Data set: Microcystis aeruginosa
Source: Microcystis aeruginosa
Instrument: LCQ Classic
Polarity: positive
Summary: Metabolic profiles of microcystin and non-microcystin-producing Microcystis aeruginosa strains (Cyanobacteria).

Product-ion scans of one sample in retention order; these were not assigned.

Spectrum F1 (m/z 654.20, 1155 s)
mz	I [%]
286.914	6
438.209	2
520.186	18
521.295	37
522.161	33
567.220	4
578.141	5
594.032	100
594.983	6
605.113	5
612.005	5
621.208	2
622.049	19
623.016	22

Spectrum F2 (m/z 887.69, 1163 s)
mz	I [%]
518.614	48
533.099	41
575.171	58
593.172	100
594.129	79
609.062	75
811.582	52
812.432	56
827.395	76
828.433	49
855.506	77
856.418	47
869.286	69
870.238	40

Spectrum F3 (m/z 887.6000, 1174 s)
mz	I [%]
533.211	27
574.953	44
593.249	73
594.255	32
609.166	28
610.338	17
810.453	35
811.375	22
827.383	54
828.385	67
855.413	100
856.369	45
869.492	46
870.428	27

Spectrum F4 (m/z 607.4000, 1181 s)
mz	I [%]
520.230	3
547.200	100
548.207	30
575.062	5
576.149	3
579.306	3

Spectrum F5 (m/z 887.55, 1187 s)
mz	I [%]
533.287	35
534.201	21
574.974	29
592.544	37
593.286	100
594.180	20
607.061	20
608.154	57
609.156	55
811.350	18
812.318	42
828.431	65
855.368	60
856.520	39

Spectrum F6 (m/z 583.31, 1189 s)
mz	I [%]
239.103	8
263.189	7
351.064	16
375.150	8
389.220	14
393.097	7
397.993	8
413.181	14
417.339	12
424.838	26
489.879	25
491.094	100
564.296	12
565.213	30

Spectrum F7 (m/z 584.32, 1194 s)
mz	I [%]
175.032	24
182.922	22
220.879	23
240.784	24
282.888	27
291.149	33
301.143	25
353.158	23
438.139	31
470.008	27
491.183	95
492.172	51
504.109	100
567.049	28

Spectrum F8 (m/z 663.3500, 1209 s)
mz	I [%]
375.868	2
495.027	20
549.848	1
551.077	59
556.869	1
604.827	2
606.148	1
607.041	100
640.005	1
641.027	4

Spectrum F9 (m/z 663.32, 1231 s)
mz	I [%]
551.001	96
582.057	3
586.234	7
589.223	2
607.032	100
607.695	4
614.410	2
645.492	4
649.973	11

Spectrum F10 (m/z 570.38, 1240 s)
mz	I [%]
184.220	3
197.044	4
239.218	4
274.968	5
335.789	4
350.013	4
360.000	4
362.871	5
370.082	4
414.661	6
476.062	28
477.133	100
478.169	17
551.244	8

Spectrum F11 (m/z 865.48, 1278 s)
mz	I [%]
533.168	47
534.180	5
561.244	2
562.354	1
592.190	16
593.146	100
594.164	18
743.358	1
795.162	2
805.393	2

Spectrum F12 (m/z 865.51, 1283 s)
mz	I [%]
533.181	37
534.192	5
561.244	3
592.198	7
593.150	100
594.230	12
741.212	1
764.486	1
795.284	3
796.168	3
832.141	1
